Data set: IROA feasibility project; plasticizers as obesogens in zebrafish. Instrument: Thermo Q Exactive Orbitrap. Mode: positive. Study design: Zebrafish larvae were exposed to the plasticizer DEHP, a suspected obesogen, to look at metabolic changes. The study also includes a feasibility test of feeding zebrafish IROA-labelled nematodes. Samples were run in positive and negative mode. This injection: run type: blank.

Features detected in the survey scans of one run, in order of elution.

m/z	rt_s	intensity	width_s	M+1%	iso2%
90.976	9	9.1e4	23	-	-
122.037	9	2.1e4	10	-	-
155.986	9	2.0e4	9	-	-
95.060	9	1.9e4	9	-	-
101.059	9	1.2e5	19	-	-
87.044	9	1.1e5	17	-	-
80.026	9	2.9e4	9	-	-
75.063	9	2.3e4	20	-	-
110.071	9	1.7e4	15	-	-
76.039	9	6.1e4	40	-	-
114.971	9	5.4e4	70	-	-
82.026	9	4.1e4	2	-	-
97.040	9	3.1e4	20	-	-
162.956	9	2.6e4	10	-	-
96.056	9	1.9e4	17	-	-
185.023	10	1.2e5	21	-	-
115.075	10	1.2e5	22	-	-
96.002	10	8.9e4	15	-	-
194.983	10	1.6e4	13	-	-
161.969	10	9.9e4	35	-	-
80.050	10	3.7e4	13	-	-
204.966	10	3.4e4	27	-	-
85.065	10	2.5e4	16	-	-
142.061	10	1.7e4	19	-	-
161.050	10	1.6e4	10	-	-
117.980	10	1.6e4	9	-	-
102.055	10	9.3e4	62	-	-
117.055	10	3.3e4	18	-	-
89.047	10	2.8e4	13	-	-
163.045	10	2.3e4	17	-	-
175.988	10	2.2e4	9	-	-
273.954	10	1.9e4	24	-	-
107.049	11	3.6e4	28	-	-
97.051	11	2.0e4	15	-	-
103.061	11	1.8e4	9	-	-
202.996	11	1.7e4	9	-	-
113.060	11	5.1e4	31	-	-
163.965	11	4.2e4	35	-	-
128.046	11	2.6e4	20	-	-
75.031	11	2.0e4	32	-	-
100.039	11	1.2e5	335	-	-
123.055	11	2.5e4	33	-	-
181.008	11	2.2e4	12	-	-
88.039	11	1.2e5	26	9	-
99.080	11	4.0e4	20	-	-
107.950	11	2.6e4	31	-	-
127.111	11	1.8e4	23	-	-
95.001	12	2.6e4	37	-	-
177.135	12	3.2e4	46	-	-
112.039	12	3.1e4	29	-	-
108.536	13	1.1e5	25	-	-
131.045	13	2.1e4	171	-	-
104.034	13	4.0e4	122	-	-
102.021	13	3.6e4	15	-	-
104.053	13	2.7e4	277	-	-
148.039	13	6.8e4	69	-	-
203.034	14	4.0e4	20	-	-
129.055	14	2.3e4	18	-	-
129.091	14	4.8e4	32	-	-
88.050	14	1.9e4	13	-	-
113.096	14	1.9e4	22	-	-
85.028	14	3.8e4	52	-	-
136.027	14	1.6e4	15	-	-
127.967	15	6.4e4	31	-	-
141.091	15	1.9e4	33	-	-
103.075	15	1.8e4	31	-	-
111.044	15	1.6e4	33	-	-
113.529	15	1.9e4	17	-	-
103.050	15	7.4e4	526	-	-
177.980	15	5.3e4	29	-	-
99.044	15	4.4e4	61	-	-
127.076	15	2.6e4	23	-	-
75.044	15	1.6e4	23	-	-
115.057	15	1.6e4	27	-	-
89.060	16	2.8e4	22	-	-
122.012	16	1.8e4	21	-	-
118.050	17	5.6e4	85	-	-
129.963	17	3.9e4	34	-	-
143.106	18	2.7e4	33	-	-
115.039	19	2.8e4	29	-	-
74.024	19	1.6e4	19	-	-
116.034	19	1.8e4	26	-	-
142.959	19	2.0e4	3	-	-
120.055	20	3.1e4	69	-	-
157.993	20	3.6e4	25	-	-
121.051	20	3.4e4	208	-	-
127.039	21	1.6e4	22	-	-
103.039	23	2.9e4	60	-	-
170.973	25	4.0e4	129	-	-
111.080	25	1.9e4	31	-	-
90.504	27	2.5e4	9	-	-
129.054	27	1.6e4	5	-	-
81.014	27	3.4e4	21	-	-
193.988	28	1.0e5	126	-	-
107.033	29	2.8e4	32	-	-
129.054	31	1.9e4	11	-	-
140.951	33	1.9e4	6	-	-
139.018	33	1.7e4	5	-	-
174.984	33	7.9e4	3	-	-
106.008	33	5.1e4	3	-	-
134.003	33	3.5e4	3	-	-
162.034	33	2.5e4	3	-	-
204.028	33	2.3e4	5	-	-
173.997	33	2.0e4	3	-	-
225.996	33	1.8e4	2	-	-
198.001	34	1.1e5	3	-	-
161.050	34	9.1e4	3	-	-
152.997	34	7.9e4	3	-	-
138.034	34	7.6e4	3	-	-
78.997	34	7.1e4	3	-	-
166.029	34	6.6e4	3	-	-
172.018	34	5.6e4	3	-	-
199.029	34	5.3e4	3	-	-
184.969	34	5.2e4	3	-	-
144.023	34	4.5e4	3	-	-
207.985	34	4.4e4	3	-	-
201.992	34	4.4e4	3	18	-
116.976	34	3.9e4	3	-	-
124.019	34	3.4e4	3	-	-
119.039	34	2.8e4	2	-	-
231.970	34	2.5e4	3	-	-
149.013	34	2.3e4	3	-	-
247.943	34	2.0e4	3	-	-
147.035	34	1.8e4	3	-	-
134.986	34	9.7e4	3	-	-
171.034	34	4.0e4	3	-	-
88.981	34	3.1e4	3	-	-
208.955	34	2.0e4	3	-	-
179.990	34	1.7e4	4	-	-
96.526	35	2.6e4	6	-	-
169.046	35	2.4e4	9	-	-
140.029	35	2.0e4	3	-	-
153.948	35	7.2e4	3	-	-
129.019	35	5.9e4	5	-	-
90.502	35	5.1e4	6	-	-
163.045	35	4.9e4	3	-	-
233.967	35	3.8e4	2	-	-
176.980	35	3.7e4	3	-	-
214.916	35	3.1e4	3	-	-
232.928	35	3.1e4	27	-	-
98.014	35	2.5e4	3	-	-
94.521	35	2.4e4	3	-	-
111.009	35	2.3e4	4	-	-
112.006	35	2.2e4	7	-	-
210.950	35	2.2e4	2	-	-
80.992	35	1.9e4	3	-	-
105.003	35	1.9e4	4	-	-
126.489	35	1.7e4	3	-	-
125.978	35	1.6e4	5	-	-
93.016	35	1.6e4	4	-	-
190.979	35	1.3e5	3	-	-
151.950	35	1.2e5	3	-	-
99.003	35	1.1e5	3	-	-
118.984	35	1.1e5	3	-	-
126.989	35	1.0e5	9	-	-
79.520	35	9.9e4	8	-	-
104.008	35	8.9e4	3	-	-
173.030	35	8.3e4	3	-	-
167.963	35	8.2e4	3	-	-
192.976	35	8.2e4	2	11	61
102.535	35	6.6e4	6	-	-
126.998	35	6.4e4	3	-	-
91.524	35	6.2e4	6	-	-
169.960	35	5.1e4	3	-	-
97.534	35	4.6e4	6	-	-
109.979	35	4.0e4	3	-	-
121.072	35	3.9e4	32	-	-
199.997	35	3.6e4	3	-	-
171.959	35	3.4e4	3	-	-
82.022	35	3.3e4	4	-	-
181.987	35	3.3e4	3	-	-
70.514	35	3.0e4	8	-	-
94.045	35	3.0e4	5	-	-
164.029	35	2.4e4	2	-	-
136.995	35	2.3e4	3	-	-
80.016	35	2.2e4	4	-	-
181.100	35	2.0e4	2	-	-
95.031	35	1.9e4	11	-	-
146.019	35	1.8e4	2	-	-
91.528	35	1.7e4	6	-	-
158.972	36	3.4e4	5	-	-
127.489	36	3.0e4	3	-	-
107.476	36	2.6e4	3	-	-
79.516	36	2.3e4	5	-	-
121.035	36	2.2e4	2	-	-
118.484	36	2.1e4	3	-	-
98.471	36	1.9e4	2	-	-
114.497	36	1.7e4	3	-	-
178.009	36	1.6e4	2	-	-
169.976	36	5.2e4	357	-	-
139.497	36	4.6e4	3	-	-
90.504	36	4.5e4	6	-	-
157.993	36	2.1e4	31	-	-
130.492	36	1.9e4	3	-	-
182.902	36	2.5e4	3	-	-
116.481	36	1.7e4	4	-	-
120.077	37	7.3e4	30	-	-
133.097	38	5.5e4	2	-	-
124.015	38	3.4e4	4	-	-
147.030	38	2.2e4	5	-	-
211.984	38	1.6e4	4	-	-
147.112	38	1.6e4	2	-	-
124.037	39	6.1e4	4	-	-
80.948	39	3.5e4	2	-	-
216.922	39	3.1e4	2	-	-
156.948	39	2.5e4	2	-	-
193.131	39	2.4e4	3	-	-
236.907	39	2.3e4	2	-	-
430.911	39	1.8e4	1	-	-
121.037	39	1.8e4	3	-	-
174.938	39	1.7e4	2	-	-
413.265	39	1.6e4	6	-	-
288.921	39	8.4e4	2	-	-
170.957	39	7.9e4	3	-	-
120.966	39	6.5e4	3	-	-
142.948	39	5.7e4	2	-	-
242.925	39	4.9e4	2	-	-
134.966	39	3.3e4	2	-	-
96.042	39	3.3e4	3	-	-
164.930	39	3.0e4	2	-	-
294.939	39	2.8e4	1	-	-
356.909	39	2.5e4	2	-	-
362.925	39	2.4e4	1	-	-
304.893	39	2.0e4	2	-	-
193.974	39	2.0e4	3	-	-
106.951	39	3.6e4	2	-	-
106.050	41	9.9e4	2	-	-
176.981	41	3.6e4	3	-	-
277.926	41	2.0e4	2	-	-
174.972	41	8.7e4	2	-	-
197.988	41	5.8e4	2	-	-
236.938	41	5.0e4	3	-	-
194.943	41	3.8e4	2	-	-
198.000	41	3.2e4	3	-	-
208.943	41	2.7e4	3	-	-
175.119	41	2.3e4	2	-	-
207.985	41	1.6e4	3	-	-
184.969	41	1.6e4	3	-	-
217.959	42	8.8e4	3	-	-
199.997	42	4.1e4	3	-	-
254.948	42	4.0e4	3	-	-
174.984	42	2.7e4	3	-	-
120.065	43	3.0e4	2	-	-
103.061	43	2.1e4	6	-	-
148.060	45	1.6e4	3	-	-
120.077	45	8.6e4	39	-	-
82.022	45	2.0e4	6	-	-
115.036	46	6.0e4	2	-	-
104.528	46	5.8e4	2	-	-
177.007	46	3.7e4	2	-	-
95.523	47	3.4e4	2	-	-
93.055	47	2.3e4	3	-	-
192.979	47	1.9e4	2	-	-
164.128	47	3.4e4	2	-	-
113.032	48	3.1e4	2	-	-
125.965	49	1.8e4	26	-	-
82.022	49	2.1e4	7	-	-
158.972	50	2.1e4	9	-	-
76.039	51	5.2e4	93	-	-
129.055	51	1.7e4	15	-	-
99.558	52	2.5e4	19	-	-
99.513	52	1.9e4	4	-	-
103.526	52	1.8e4	94	-	-
74.060	53	9.6e4	23	-	-
132.076	53	5.2e4	2	12	-
82.022	54	2.3e4	3	-	-
103.061	54	1.9e4	7	-	-
82.537	55	1.3e5	2	-	-
79.520	55	7.5e4	17	-	-
155.054	56	3.8e4	2	-	-
127.072	57	3.4e4	2	-	-
140.043	57	2.0e4	3	-	-
82.022	58	2.2e4	11	-	-
103.061	58	1.7e4	2	-	-
82.537	60	1.4e5	6	-	-
127.076	62	1.7e4	37	-	-
158.972	64	2.0e4	25	-	-
82.537	64	1.3e5	5	-	-
80.050	65	1.7e4	5	-	-
103.061	68	1.6e4	2	-	-
115.039	68	2.1e4	30	-	-
79.520	68	7.0e4	4	-	-
95.031	69	1.9e4	17	-	-
103.520	70	2.1e4	3	-	-
115.029	70	2.5e4	3	-	-
103.061	71	1.8e4	5	-	-
82.022	71	2.5e4	14	-	-
194.118	72	2.1e4	20	-	-
125.965	73	1.9e4	23	-	-
83.037	78	2.2e4	13	-	-
102.535	78	4.5e4	61	-	-
99.513	78	2.5e4	12	-	-
79.520	78	7.5e4	15	-	-
186.019	80	2.0e4	74	-	-
103.061	80	1.7e4	8	-	-
99.526	82	3.2e4	6	-	-
90.550	82	3.1e4	22	-	-
97.040	83	1.6e4	24	-	-
107.070	86	2.3e4	4	-	-
124.097	87	1.9e4	3	-	-
99.557	87	2.7e4	171	-	-
103.061	88	1.8e4	5	-	-
82.537	88	1.2e5	9	-	-
82.022	88	2.5e4	24	-	-
90.977	90	9.0e4	66	-	-
171.013	93	1.8e4	3	-	-
103.061	94	1.7e4	5	-	-
103.061	95	1.8e4	1	-	-
90.504	97	2.7e4	5	-	-
70.514	98	2.3e4	28	-	-
142.959	98	1.7e4	3	-	-
99.558	99	2.6e4	11	-	-
82.537	100	9.4e4	2	-	-
97.526	100	1.9e4	4	-	-
104.523	101	1.7e4	2	-	-
82.537	102	9.3e4	2	-	-
89.071	102	3.4e4	4	-	-
130.050	105	8.7e4	4	-	-
82.537	106	8.8e4	12	-	-
79.520	106	7.7e4	39	-	-
82.022	106	2.4e4	1	-	-
103.061	110	2.0e4	5	-	-
81.014	110	4.6e4	28	-	-
88.076	112	1.2e5	4	-	-
88.076	114	1.3e5	4	-	-
139.050	117	2.3e4	3	-	-
125.965	118	1.8e4	31	-	-
90.550	118	2.8e4	34	-	-
82.022	120	2.0e4	18	-	-
88.076	120	1.3e5	5	-	-
111.009	121	1.6e4	17	-	-
82.537	121	7.2e4	67	-	-
75.026	121	5.2e4	4	-	-
93.037	121	4.8e4	5	-	-
104.519	121	2.7e4	3	-	-
103.061	122	1.7e4	3	-	-
232.979	122	1.6e4	3	-	-
117.052	122	2.1e4	3	-	-
125.965	123	1.7e4	12	-	-
82.022	125	1.9e4	5	-	-
103.061	126	1.9e4	4	-	-
90.504	126	3.1e4	78	-	-
103.061	128	1.7e4	7	-	-
94.023	131	1.6e4	11	-	-
88.076	132	1.3e5	13	-	-
132.102	132	2.0e4	5	-	-
104.523	133	2.8e4	1	-	-
82.022	133	2.1e4	5	-	-
93.015	133	2.1e4	1	-	-
70.514	133	2.0e4	12	-	-
142.958	134	2.2e4	6	-	-
125.965	135	1.8e4	2	-	-
84.081	135	6.1e4	22	-	-
79.520	136	7.3e4	18	-	-
103.061	137	1.7e4	4	-	-
70.514	139	1.9e4	9	-	-
76.039	140	5.1e4	179	-	-
90.977	140	8.1e4	27	-	-
72.009	140	1.6e4	7	-	-
88.076	141	1.3e5	7	-	-
103.061	141	2.0e4	7	-	-
105.531	143	1.7e4	19	-	-
102.535	145	3.0e4	5	-	-
97.534	147	2.6e4	25	-	-
119.045	150	1.9e4	357	-	-
142.959	151	2.3e4	2	-	-
132.102	151	2.4e4	4	-	-
102.535	151	3.2e4	11	-	-
88.076	154	1.3e5	10	-	-
85.028	155	2.8e4	124	-	-
82.022	157	2.2e4	32	-	-
70.514	159	2.0e4	15	-	-
142.959	160	2.3e4	9	-	-
103.061	161	1.9e4	28	-	-
102.535	161	2.6e4	2	-	-
89.025	162	1.9e4	2	-	-
102.535	164	2.7e4	3	-	-
90.020	165	6.9e4	358	-	-
97.534	165	3.1e4	21	-	-
104.523	165	2.1e4	1	-	-
70.514	166	1.9e4	20	-	-
88.076	167	1.3e5	17	-	-
142.959	167	1.9e4	1	-	-
79.520	168	8.0e4	46	-	-
104.523	168	2.9e4	1	-	-
93.015	168	2.4e4	2	-	-
102.021	168	2.3e4	1	-	-
106.539	169	3.5e4	19	-	-
95.031	169	1.8e4	7	-	-
102.535	170	2.2e4	1	-	-
125.965	171	1.9e4	14	-	-
121.040	173	1.7e4	4	-	-
139.050	173	5.3e4	4	-	-
80.016	173	1.6e4	6	-	-
82.022	175	2.1e4	16	-	-
89.021	175	2.0e4	9	-	-
88.076	179	1.3e5	8	-	-
103.061	179	1.8e4	5	-	-
102.535	180	2.9e4	13	-	-
93.015	181	1.8e4	1	-	-
